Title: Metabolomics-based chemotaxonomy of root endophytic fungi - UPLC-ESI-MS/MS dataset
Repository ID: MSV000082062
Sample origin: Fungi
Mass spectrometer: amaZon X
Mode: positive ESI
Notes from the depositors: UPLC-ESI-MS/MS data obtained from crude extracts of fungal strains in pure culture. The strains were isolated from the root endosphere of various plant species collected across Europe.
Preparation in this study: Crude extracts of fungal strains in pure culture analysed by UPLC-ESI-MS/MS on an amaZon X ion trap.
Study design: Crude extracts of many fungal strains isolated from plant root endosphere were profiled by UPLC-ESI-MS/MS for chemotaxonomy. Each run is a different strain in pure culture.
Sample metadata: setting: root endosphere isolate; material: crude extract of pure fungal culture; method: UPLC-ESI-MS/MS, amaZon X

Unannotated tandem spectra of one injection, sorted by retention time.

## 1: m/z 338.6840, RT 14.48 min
109.0943 , 20;
111.1388 , 8;
125.0932 , 10;
135.0373 , 15;
142.0248 , 8;
155.1100 , 12;
156.1549 , 8;
163.0779 , 29;
184.0783 , 12;
193.2094 , 8;
219.2032 , 25;
225.0749 , 10;
234.1468 , 10;
249.1965 , 12;
276.0219 , 8;
283.0083 , 13;
303.2233 , 100;
304.2570 , 27;
306.2090 , 8;
319.0018 , 14;
320.9531 , 15;
321.2496 , 92

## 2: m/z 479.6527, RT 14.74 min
197.0760 , 100;
197.9715 , 10;
209.2405 , 11;
239.1293 , 13;
240.2095 , 9;
271.2892 , 11;
280.9594 , 10;
296.0521 , 9;
315.1536 , 13;
320.9281 , 14;
349.0613 , 9;
355.2786 , 19;
391.3605 , 16;
403.0516 , 9;
419.3297 , 11;
435.2744 , 55;
436.3405 , 9;
458.2412 , 10;
460.3513 , 17;
461.2373 , 18;
463.1690 , 13;
463.3978 , 10

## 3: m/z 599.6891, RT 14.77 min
286.1277 , 8;
289.2370 , 7;
315.1397 , 8;
331.3038 , 7;
339.0535 , 7;
419.2506 , 10;
424.1370 , 8;
437.2452 , 8;
475.2956 , 11;
493.2505 , 8;
531.3413 , 7;
543.3995 , 10;
555.2441 , 19;
556.1919 , 8;
579.1417 , 8;
579.4479 , 10;
580.3387 , 100;
581.3542 , 35;
582.3583 , 11;
582.8377 , 7;
595.2924 , 8;
597.3993 , 8

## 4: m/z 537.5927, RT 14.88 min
197.0766 , 15;
213.0111 , 8;
255.1118 , 100;
256.1296 , 12;
297.1080 , 4;
476.5064 , 2;
492.3471 , 2

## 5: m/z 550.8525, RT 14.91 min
199.1385 , 9;
236.8973 , 6;
274.0603 , 6;
295.2853 , 20;
296.2660 , 11;
298.3599 , 100;
300.1261 , 6;
343.1677 , 25;
344.1445 , 16;
366.8655 , 8;
391.2353 , 6;
393.2730 , 20;
463.2936 , 8;
465.7489 , 7;
491.4303 , 10;
505.1169 , 11;
505.4107 , 12;
514.3054 , 5;
532.8450 , 7;
533.2670 , 32;
534.4188 , 14;
535.3433 , 27

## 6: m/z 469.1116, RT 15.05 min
154.9040 , 8;
272.1472 , 7;
283.1012 , 16;
300.2302 , 13;
311.1709 , 13;
328.1662 , 8;
335.1744 , 10;
337.1011 , 18;
339.1726 , 36;
341.0991 , 9;
354.9647 , 11;
370.1421 , 7;
377.1711 , 8;
379.1590 , 8;
385.2299 , 8;
392.2469 , 7;
413.1716 , 8;
425.2054 , 7;
449.2468 , 12;
451.2649 , 28;
452.3132 , 8;
467.2236 , 100

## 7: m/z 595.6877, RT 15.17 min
213.0526 , 3;
255.1326 , 30;
256.1849 , 6;
271.1111 , 16;
313.1597 , 100;
314.1920 , 12

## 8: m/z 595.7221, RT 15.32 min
213.0795 , 2;
255.1082 , 29;
256.1334 , 6;
271.0887 , 31;
272.0840 , 2;
313.1493 , 100;
314.1465 , 14;
465.2719 , 2;
577.2949 , 3;
578.2984 , 2

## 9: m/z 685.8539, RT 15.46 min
196.2405 , 11;
214.1356 , 26;
233.1162 , 28;
296.1155 , 15;
314.1780 , 26;
416.9593 , 21;
428.9282 , 29;
479.2403 , 13;
493.3052 , 13;
515.4261 , 46;
518.8344 , 20;
573.5219 , 26;
599.2291 , 65;
600.2280 , 74;
622.8702 , 18;
628.5551 , 30;
640.3190 , 100;
643.1468 , 16;
667.4305 , 20;
668.2161 , 19;
668.5283 , 21;
669.2720 , 16

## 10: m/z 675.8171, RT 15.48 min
212.8971 , 5;
263.1008 , 14;
264.0142 , 7;
286.8969 , 6;
323.2536 , 18;
350.0616 , 9;
391.3570 , 10;
419.2077 , 47;
420.2585 , 15;
463.2117 , 6;
541.2921 , 100;
542.3411 , 23;
563.2742 , 6;
586.3356 , 20;
617.3928 , 6;
631.4429 , 10;
632.2755 , 6;
641.0347 , 8;
641.4404 , 13;
644.3730 , 6;
658.4744 , 5;
659.6494 , 12

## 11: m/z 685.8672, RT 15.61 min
329.2092 , 25;
337.0219 , 32;
429.3205 , 100;
429.9366 , 40;
445.2587 , 25;
497.1156 , 79;
515.3123 , 51;
524.2719 , 31;
599.3215 , 83;
611.1498 , 37;
613.3857 , 31;
616.4114 , 82;
617.4389 , 46;
622.4381 , 57;
640.3058 , 58;
641.2838 , 64;
642.1800 , 25;
648.2269 , 38;
657.5251 , 42;
661.9603 , 59;
666.8991 , 41;
669.3459 , 73

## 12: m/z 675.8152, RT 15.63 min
235.1476 , 16;
336.1037 , 100;
337.1396 , 32;
339.1979 , 17;
350.1745 , 29;
394.0221 , 18;
419.0129 , 64;
449.2054 , 23;
463.2329 , 18;
517.1093 , 15;
523.3345 , 21;
541.3392 , 73;
549.2017 , 24;
563.2738 , 85;
589.5864 , 18;
600.4761 , 14;
615.2342 , 18;
635.3032 , 15;
641.2113 , 44;
647.3657 , 20;
657.3001 , 16;
659.3786 , 19

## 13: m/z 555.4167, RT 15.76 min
283.0777 , 19;
298.2401 , 19;
323.1177 , 22;
327.1402 , 40;
331.1469 , 23;
363.2128 , 37;
371.1922 , 100;
380.0983 , 35;
405.1588 , 19;
412.3207 , 19;
423.0858 , 19;
469.0739 , 31;
484.4598 , 21;
488.9284 , 21;
494.0529 , 19;
510.0831 , 22;
511.2581 , 64;
523.3347 , 19;
528.3993 , 22;
537.1671 , 30;
538.1788 , 19;
539.2516 , 30

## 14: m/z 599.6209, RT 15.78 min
264.1159 , 20;
305.2094 , 17;
317.1801 , 25;
318.2719 , 16;
345.0705 , 18;
349.1276 , 39;
371.1419 , 27;
379.2141 , 42;
459.3071 , 54;
521.1752 , 16;
525.4594 , 25;
541.4240 , 15;
543.5482 , 31;
544.2433 , 14;
554.2244 , 60;
555.1964 , 100;
556.3005 , 27;
579.9425 , 21;
580.1709 , 37;
580.5015 , 15;
581.4663 , 28;
582.3984 , 28

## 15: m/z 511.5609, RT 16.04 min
256.1571 , 11;
257.1166 , 19;
268.2092 , 11;
283.1898 , 95;
311.2959 , 12;
327.1517 , 100;
328.0953 , 15;
335.2094 , 12;
454.3031 , 11;
455.3172 , 19;
457.1790 , 11;
457.4011 , 15;
465.2000 , 20;
466.4912 , 10;
467.1685 , 18;
468.1515 , 12;
470.1668 , 11;
475.1846 , 11;
483.2094 , 10;
493.2509 , 33;
495.2160 , 33;
495.4602 , 18

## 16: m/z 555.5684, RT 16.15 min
237.1568 , 3;
273.1936 , 3;
327.1671 , 3;
371.1938 , 5;
461.3262 , 26;
462.3501 , 5;
511.3234 , 3;
512.2291 , 3;
514.5179 , 2;
519.4191 , 100;
520.3870 , 28;
521.3859 , 7;
537.2317 , 4;
539.1464 , 3

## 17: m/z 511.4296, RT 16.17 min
180.9888 , 10;
228.1128 , 11;
256.3115 , 12;
283.1440 , 100;
287.1623 , 20;
298.1740 , 14;
306.1154 , 10;
309.0797 , 11;
327.1023 , 38;
328.0846 , 16;
349.9764 , 20;
350.2508 , 10;
377.3033 , 14;
467.2031 , 35;
469.8656 , 12;
476.1708 , 10;
492.3877 , 11;
493.0498 , 15;
493.3713 , 12;
494.4379 , 26;
495.1324 , 17;
495.3477 , 15

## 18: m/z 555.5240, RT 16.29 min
177.0713 , 10;
272.9953 , 11;
273.2150 , 10;
317.0530 , 7;
327.1880 , 9;
328.0284 , 7;
371.1366 , 18;
386.3659 , 7;
461.3128 , 15;
462.2978 , 13;
467.1269 , 7;
495.2407 , 10;
510.4281 , 7;
511.2661 , 19;
513.1500 , 7;
515.2372 , 7;
518.3030 , 8;
519.4738 , 100;
520.3791 , 42;
521.3694 , 19;
537.2707 , 10;
538.2251 , 9

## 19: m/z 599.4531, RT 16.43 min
174.8657 , 29;
215.0412 , 18;
257.0603 , 22;
314.2455 , 19;
319.2816 , 33;
335.2346 , 20;
345.0845 , 19;
371.1616 , 39;
463.6789 , 32;
467.1929 , 25;
493.1622 , 21;
537.3313 , 26;
543.2719 , 24;
543.4972 , 17;
551.5532 , 19;
554.2668 , 19;
555.1952 , 100;
556.2003 , 38;
581.2853 , 17;
582.0531 , 16;
590.1782 , 27;
597.1815 , 19

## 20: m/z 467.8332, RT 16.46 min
188.9053 , 28;
239.1541 , 100;
261.1417 , 31;
283.1014 , 66;
296.1154 , 33;
299.1509 , 35;
300.2094 , 25;
335.0321 , 38;
337.0038 , 42;
339.1796 , 73;
355.0068 , 55;
357.1129 , 37;
384.1907 , 28;
398.2617 , 28;
417.8680 , 27;
420.2385 , 24;
421.2629 , 42;
423.2384 , 26;
433.1970 , 57;
441.7754 , 26;
449.1473 , 31;
450.1874 , 57

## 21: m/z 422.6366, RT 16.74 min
120.1167 , 2;
134.0823 , 21;
135.1072 , 2;
148.1178 , 15;
195.1890 , 3;
296.2652 , 4;
322.2722 , 7;
323.2669 , 3;
336.2596 , 100;
337.2411 , 32;
338.2937 , 6;
350.3194 , 10;
351.2021 , 8;
364.3841 , 3

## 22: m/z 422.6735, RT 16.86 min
134.0995 , 12;
135.0806 , 2;
148.1039 , 13;
162.0916 , 5;
176.1069 , 2;
195.0280 , 4;
296.2409 , 3;
322.2360 , 8;
323.1849 , 3;
336.2159 , 100;
337.2329 , 31;
338.2327 , 5;
350.3082 , 9;
351.2757 , 7;
364.3342 , 2;
377.2648 , 4

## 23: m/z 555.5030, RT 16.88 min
275.3343 , 37;
307.3757 , 27;
327.0454 , 78;
355.0835 , 23;
371.1244 , 50;
371.2931 , 25;
377.1468 , 31;
386.1552 , 81;
423.2404 , 23;
437.1782 , 28;
449.1366 , 36;
493.0847 , 24;
506.2716 , 23;
509.1660 , 77;
509.8032 , 26;
511.2856 , 100;
533.2720 , 26;
536.3711 , 42;
538.3956 , 39;
539.0713 , 34;
539.3503 , 40;
539.9911 , 26

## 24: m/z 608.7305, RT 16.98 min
239.2008 , 27;
266.9594 , 29;
284.8910 , 21;
286.0445 , 23;
303.1157 , 21;
323.3658 , 25;
353.3379 , 23;
354.9847 , 100;
405.2406 , 15;
418.2097 , 16;
421.0858 , 15;
457.1156 , 28;
467.4279 , 15;
472.2722 , 21;
519.3042 , 18;
536.3347 , 20;
537.2408 , 14;
547.0629 , 26;
588.9629 , 17;
589.3979 , 31;
591.1577 , 21;
591.4243 , 14

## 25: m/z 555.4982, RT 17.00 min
221.1155 , 36;
266.1781 , 42;
270.0386 , 55;
298.2094 , 42;
321.0843 , 50;
335.1818 , 68;
353.0537 , 42;
361.2671 , 37;
371.1523 , 86;
379.1468 , 43;
411.2718 , 31;
449.2380 , 91;
467.2471 , 61;
473.7418 , 100;
483.2376 , 35;
508.0979 , 31;
509.6786 , 39;
511.1840 , 84;
511.7730 , 37;
518.2407 , 45;
538.2002 , 90;
539.1727 , 67

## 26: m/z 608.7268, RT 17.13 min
199.0537 , 21;
262.9907 , 33;
268.9223 , 40;
275.1468 , 44;
302.8654 , 32;
313.2718 , 27;
314.2770 , 77;
330.2722 , 20;
341.1472 , 23;
355.0309 , 100;
371.3969 , 45;
373.1783 , 27;
407.2717 , 57;
410.3659 , 20;
449.0530 , 30;
467.4284 , 29;
468.5534 , 23;
494.9915 , 30;
563.2816 , 51;
575.2406 , 24;
592.3717 , 82;
600.4905 , 37

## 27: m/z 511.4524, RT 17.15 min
228.1367 , 12;
239.2924 , 18;
256.2411 , 15;
257.1171 , 14;
271.1539 , 17;
283.1438 , 100;
284.1249 , 19;
311.2390 , 13;
327.0547 , 20;
327.2567 , 15;
328.1090 , 10;
379.1053 , 16;
405.1155 , 10;
423.1165 , 9;
450.3657 , 9;
455.3423 , 19;
465.1017 , 12;
466.3224 , 10;
467.1275 , 24;
493.0776 , 9;
494.8092 , 17;
495.3436 , 16

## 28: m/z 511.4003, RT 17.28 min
177.0732 , 50;
230.1786 , 26;
243.0218 , 16;
256.1481 , 73;
271.1785 , 25;
283.0856 , 100;
284.1076 , 38;
302.1155 , 18;
327.1204 , 62;
349.9592 , 22;
399.2440 , 18;
405.1135 , 23;
414.9908 , 22;
442.0777 , 34;
453.3220 , 21;
466.8312 , 18;
467.1989 , 37;
491.7114 , 18;
492.5531 , 22;
493.2237 , 52;
494.2224 , 23;
495.3405 , 34

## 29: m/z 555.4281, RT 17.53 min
192.9594 , 44;
249.1204 , 35;
281.2830 , 32;
327.2216 , 42;
336.1002 , 27;
364.1467 , 40;
371.1354 , 78;
371.3208 , 23;
463.3876 , 62;
471.3967 , 29;
475.1144 , 33;
483.2610 , 27;
494.4921 , 24;
509.1492 , 22;
511.2303 , 100;
513.3021 , 52;
521.5632 , 64;
536.0677 , 32;
536.3333 , 50;
537.1202 , 23;
538.9656 , 22;
539.3265 , 36

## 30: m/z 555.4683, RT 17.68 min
248.1780 , 37;
284.3224 , 50;
327.1155 , 42;
371.1552 , 73;
372.1696 , 48;
455.3656 , 41;
472.4283 , 42;
508.9503 , 36;
509.4186 , 60;
510.8044 , 40;
511.1366 , 47;
513.1086 , 53;
515.2531 , 33;
521.4276 , 100;
525.3632 , 48;
532.9213 , 57;
534.8145 , 54;
536.4563 , 71;
537.5388 , 95;
539.4114 , 34;
541.0584 , 34;
543.7748 , 34

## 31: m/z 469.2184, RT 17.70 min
299.2051 , 28;
300.2709 , 41;
326.1355 , 19;
328.1922 , 30;
329.1903 , 15;
335.1194 , 21;
337.1567 , 61;
338.1301 , 15;
339.1371 , 100;
341.1881 , 26;
385.1810 , 28;
406.2000 , 15;
419.2649 , 18;
419.7539 , 18;
420.2323 , 19;
426.3030 , 15;
432.7463 , 24;
433.2527 , 17;
433.7398 , 19;
434.2737 , 33;
440.3028 , 18;
467.1728 , 53

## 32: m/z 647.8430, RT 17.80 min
190.2386 , 2;
217.0247 , 2;
235.0292 , 10;
273.0077 , 6;
291.0615 , 11;
292.0461 , 3;
329.1702 , 16;
330.1425 , 4;
335.1345 , 2;
347.1408 , 20;
348.2117 , 4;
385.1828 , 31;
386.2222 , 19;
403.2834 , 3;
423.1971 , 6;
441.2748 , 100;
442.2486 , 29;
443.3754 , 3;
535.3234 , 4;
591.3690 , 47;
592.3157 , 19;
593.3735 , 5

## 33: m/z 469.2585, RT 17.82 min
300.2882 , 46;
326.1966 , 24;
327.1696 , 26;
328.1641 , 40;
328.6826 , 22;
329.1682 , 23;
335.1254 , 29;
337.1308 , 49;
338.1852 , 21;
339.1616 , 74;
340.1064 , 23;
341.1502 , 56;
385.2036 , 28;
385.6828 , 22;
392.2316 , 29;
406.2759 , 33;
425.7756 , 25;
427.2126 , 23;
433.2824 , 42;
433.7661 , 26;
434.8013 , 31;
467.2153 , 100

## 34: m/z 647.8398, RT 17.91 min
235.0049 , 9;
273.0361 , 2;
291.0364 , 12;
292.1452 , 4;
329.1191 , 19;
330.1434 , 4;
347.1136 , 13;
348.1154 , 4;
385.2048 , 37;
386.1742 , 9;
387.2338 , 2;
423.1709 , 6;
424.2491 , 3;
441.2326 , 100;
442.2635 , 29;
443.2794 , 4;
479.2655 , 4;
535.2604 , 8;
536.2400 , 4;
591.3376 , 47;
592.3511 , 21;
593.3851 , 3

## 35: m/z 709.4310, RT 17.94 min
387.2737 , 2;
487.1815 , 5;
571.2145 , 6;
607.3043 , 16;
608.2708 , 11;
631.4007 , 3;
637.1981 , 3;
653.2831 , 21;
654.3201 , 6;
655.1322 , 5;
663.4084 , 73;
663.9254 , 2;
664.3568 , 23;
664.4966 , 3;
665.5704 , 3;
666.4938 , 3;
689.4692 , 3;
691.4020 , 2;
693.3063 , 100;
694.2919 , 45;
695.3057 , 59;
707.2899 , 2

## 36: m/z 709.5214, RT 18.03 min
317.0129 , 4;
425.2406 , 4;
435.2742 , 9;
447.1600 , 7;
487.1845 , 4;
571.1735 , 6;
607.2373 , 8;
631.3424 , 5;
632.2950 , 4;
653.3252 , 19;
654.2788 , 6;
655.1787 , 10;
663.4133 , 45;
664.3918 , 24;
665.3558 , 5;
689.3846 , 7;
690.3970 , 5;
691.0129 , 5;
691.5148 , 4;
693.2795 , 100;
694.2472 , 42;
695.2778 , 47

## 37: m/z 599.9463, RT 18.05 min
244.3029 , 25;
247.1469 , 28;
306.1781 , 41;
337.2592 , 34;
345.1473 , 25;
408.0224 , 32;
426.3054 , 30;
457.4684 , 37;
465.2451 , 36;
471.3688 , 35;
482.0531 , 38;
483.7720 , 34;
525.3473 , 73;
538.9009 , 25;
542.0534 , 28;
543.3730 , 54;
544.4105 , 44;
545.2423 , 40;
545.4518 , 100;
576.4283 , 27;
579.9814 , 38;
583.5108 , 34

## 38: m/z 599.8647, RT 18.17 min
243.2257 , 38;
365.1781 , 67;
386.2406 , 39;
387.4041 , 44;
395.3028 , 39;
405.1167 , 42;
424.2099 , 47;
506.2719 , 82;
508.3029 , 48;
525.4603 , 49;
527.4533 , 65;
543.1530 , 74;
545.4596 , 54;
553.0844 , 39;
555.1443 , 47;
555.9059 , 52;
556.1871 , 71;
558.1242 , 60;
560.3885 , 100;
574.5881 , 41;
580.1582 , 59;
581.0375 , 57

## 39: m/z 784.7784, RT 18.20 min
341.3029 , 36;
380.3036 , 51;
529.3969 , 34;
574.5537 , 33;
599.4905 , 39;
602.4905 , 36;
617.5639 , 40;
645.5842 , 33;
659.6830 , 31;
698.6036 , 38;
719.5215 , 31;
724.2321 , 40;
732.6472 , 42;
736.0531 , 39;
739.9598 , 45;
757.3068 , 100;
762.6654 , 47;
764.6000 , 54;
765.2484 , 37;
765.5073 , 38;
767.4246 , 42;
775.1787 , 51

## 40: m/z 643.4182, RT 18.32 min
209.2093 , 56;
212.1157 , 42;
405.1469 , 47;
467.2414 , 35;
511.1319 , 46;
522.3861 , 47;
542.6469 , 47;
549.0278 , 63;
555.1589 , 74;
567.0543 , 35;
583.6499 , 37;
593.6479 , 47;
595.6416 , 41;
599.3309 , 100;
600.4249 , 43;
604.2141 , 40;
615.1592 , 45;
619.1800 , 42;
620.4000 , 57;
622.7021 , 41;
623.7722 , 93;
639.0486 , 55

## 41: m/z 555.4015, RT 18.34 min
361.0846 , 37;
361.8326 , 34;
426.7093 , 44;
450.1929 , 39;
455.1311 , 100;
456.1627 , 35;
464.3655 , 35;
486.2404 , 30;
494.2056 , 34;
495.8035 , 36;
496.1244 , 29;
511.0862 , 31;
525.1482 , 28;
528.9909 , 29;
534.1443 , 53;
536.2555 , 31;
537.0285 , 38;
537.4250 , 28;
538.1508 , 44;
539.0854 , 43;
550.8687 , 28;
552.6196 , 30

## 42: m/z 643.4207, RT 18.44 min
261.1781 , 42;
387.0987 , 53;
477.7094 , 45;
511.2135 , 80;
542.5527 , 41;
550.8177 , 43;
552.9103 , 59;
555.1776 , 80;
560.4970 , 51;
566.6473 , 43;
569.6796 , 74;
575.6803 , 51;
581.2094 , 74;
583.8663 , 52;
596.9585 , 100;
599.4081 , 42;
608.3546 , 64;
609.5903 , 42;
616.6488 , 44;
622.3344 , 47;
625.7219 , 55;
638.6157 , 45

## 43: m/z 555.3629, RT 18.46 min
162.0217 , 29;
283.2408 , 24;
406.3343 , 21;
455.1411 , 100;
458.2545 , 31;
475.2737 , 49;
491.1830 , 22;
492.7695 , 21;
492.9730 , 38;
494.1630 , 22;
495.0521 , 32;
495.2250 , 21;
497.1564 , 54;
504.9304 , 24;
510.7209 , 46;
525.5269 , 29;
528.3701 , 27;
530.4905 , 26;
533.7104 , 21;
536.6548 , 43;
539.2769 , 38;
552.6716 , 23

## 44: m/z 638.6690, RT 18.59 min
196.0951 , 2;
232.7768 , 2;
265.0843 , 3;
313.2096 , 2;
358.9594 , 2;
392.0858 , 3;
427.1741 , 3;
489.2407 , 3;
510.4605 , 4;
535.0227 , 2;
538.5762 , 3;
555.0844 , 3;
576.3901 , 4;
585.3976 , 3;
592.6827 , 2;
595.0035 , 3;
614.1155 , 3;
617.5424 , 3;
619.9252 , 3;
621.2608 , 100;
622.2726 , 23;
623.2413 , 12

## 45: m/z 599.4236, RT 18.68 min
261.2091 , 42;
361.1468 , 54;
401.0534 , 44;
423.0218 , 43;
430.9215 , 45;
436.2405 , 42;
449.4281 , 47;
454.7234 , 59;
473.7407 , 42;
474.3350 , 72;
498.0606 , 44;
511.2839 , 47;
517.9907 , 42;
537.0397 , 64;
542.7301 , 45;
553.6278 , 100;
555.1686 , 87;
565.8033 , 49;
575.6468 , 66;
577.2410 , 47;
582.0845 , 72;
582.6759 , 95

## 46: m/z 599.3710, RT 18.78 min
390.3354 , 61;
449.2444 , 55;
476.7387 , 58;
498.8303 , 49;
500.4026 , 59;
500.7377 , 65;
511.0802 , 63;
512.2141 , 88;
520.3787 , 54;
535.1471 , 48;
537.2340 , 63;
540.9281 , 60;
552.1653 , 100;
557.6550 , 75;
562.8656 , 49;
563.6472 , 62;
569.0222 , 78;
570.1507 , 47;
570.6469 , 50;
575.0842 , 63;
576.2791 , 74;
579.3448 , 71

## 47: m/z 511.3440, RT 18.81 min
355.7728 , 29;
393.2737 , 34;
420.9099 , 90;
435.0851 , 25;
437.0309 , 24;
437.4245 , 41;
445.5263 , 20;
463.9281 , 26;
467.1387 , 24;
472.9873 , 38;
477.9608 , 22;
478.4914 , 25;
480.0965 , 36;
490.9904 , 30;
494.9222 , 28;
495.5566 , 26;
498.5529 , 27;
500.3705 , 52;
503.6155 , 36;
504.2327 , 100;
505.6782 , 26;
509.3055 , 24

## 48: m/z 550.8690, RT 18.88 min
284.2723 , 2;
300.3078 , 2;
361.8436 , 15;
371.6841 , 2;
445.2651 , 3;
474.9661 , 4;
489.5613 , 3;
489.7128 , 2;
491.0644 , 2;
491.7699 , 3;
492.3480 , 3;
492.5586 , 3;
494.1834 , 3;
512.7983 , 2;
514.7717 , 3;
515.1091 , 3;
533.2378 , 100;
533.8195 , 3;
534.2202 , 15;
535.2341 , 6

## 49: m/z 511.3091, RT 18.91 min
234.0846 , 51;
323.0847 , 52;
338.0621 , 52;
356.1866 , 41;
381.8258 , 41;
391.8971 , 49;
411.7427 , 44;
434.8344 , 51;
450.8159 , 60;
451.0842 , 52;
453.0794 , 100;
465.1898 , 58;
473.7327 , 53;
481.0227 , 67;
482.8677 , 42;
489.7576 , 73;
493.0066 , 39;
493.6794 , 41;
503.3634 , 62;
505.9691 , 90;
509.4610 , 50;
509.7518 , 49

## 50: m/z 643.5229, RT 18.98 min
197.1780 , 61;
337.1154 , 49;
397.0530 , 49;
493.4307 , 38;
508.2725 , 39;
541.9912 , 65;
542.9281 , 38;
544.4103 , 54;
547.5555 , 79;
559.7096 , 38;
579.1570 , 48;
583.0229 , 90;
583.8030 , 43;
584.4136 , 100;
585.6158 , 54;
592.5223 , 49;
596.2405 , 42;
598.7805 , 40;
599.1439 , 84;
619.1781 , 57;
622.3031 , 62;
638.3198 , 96

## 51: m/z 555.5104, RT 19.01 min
242.9907 , 32;
324.8745 , 46;
328.7410 , 72;
349.0531 , 41;
385.9020 , 29;
425.9073 , 27;
449.3208 , 32;
455.1193 , 100;
455.2999 , 80;
458.2457 , 27;
462.3347 , 29;
493.4306 , 34;
494.4252 , 55;
497.1116 , 34;
498.0501 , 39;
510.1050 , 54;
511.1731 , 48;
524.4821 , 79;
532.0845 , 37;
533.5530 , 34;
533.8700 , 34;
537.1464 , 60

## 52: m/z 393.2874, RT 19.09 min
151.1157 , 27;
171.0843 , 17;
183.9593 , 13;
213.0845 , 13;
235.1781 , 11;
239.1469 , 10;
248.1156 , 16;
251.1365 , 41;
260.2823 , 19;
268.1252 , 100;
269.1453 , 42;
279.1281 , 22;
293.2133 , 11;
297.0532 , 12;
307.1157 , 11;
309.2723 , 11;
311.0219 , 16;
320.2174 , 17;
328.9280 , 24;
361.1758 , 12;
374.2317 , 12;
375.3038 , 20

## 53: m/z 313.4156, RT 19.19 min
103.0259 , 100;
109.1310 , 49;
109.9905 , 45;
123.1401 , 50;
139.1776 , 21;
149.1141 , 16;
164.9892 , 12;
167.0525 , 30;
186.8658 , 39;
201.1468 , 49;
203.0184 , 45;
215.1450 , 11;
217.1151 , 26;
219.0831 , 13;
221.2343 , 35;
226.9910 , 15;
228.1468 , 58;
238.1455 , 13;
247.8672 , 69;
257.2145 , 85;
275.9591 , 36;
278.3029 , 24

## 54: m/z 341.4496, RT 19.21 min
109.1403 , 50;
110.1454 , 11;
137.1152 , 16;
153.0219 , 7;
167.1140 , 11;
173.1154 , 100;
184.1138 , 8;
243.1471 , 19;
245.2401 , 26;
255.2083 , 8;
257.0833 , 11;
265.3029 , 19;
266.1156 , 13;
267.0241 , 69;
285.1156 , 28;
291.0797 , 3;
312.1466 , 41;
313.3015 , 9;
322.0215 , 6;
324.3966 , 18

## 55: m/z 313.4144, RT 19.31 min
121.0529 , 44;
123.0841 , 100;
136.9920 , 26;
163.2094 , 44;
199.1412 , 12;
221.0844 , 37;
227.0201 , 14;
234.2735 , 26;
239.0726 , 32;
239.2887 , 72;
247.8637 , 21;
253.1460 , 14;
254.1782 , 96;
257.2680 , 8;
275.1801 , 31

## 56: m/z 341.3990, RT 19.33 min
107.0790 , 33;
109.0793 , 18;
123.0532 , 23;
125.1160 , 22;
137.1781 , 49;
159.1104 , 100;
191.1468 , 16;
202.1771 , 17;
223.0841 , 28;
229.0844 , 12;
246.3029 , 50;
248.3026 , 32;
249.9898 , 12;
257.0834 , 28;
267.2405 , 19;
268.2094 , 37;
270.1467 , 38;
294.8340 , 17;
309.1470 , 18;
324.2063 , 43;
327.1761 , 19;
334.1467 , 63
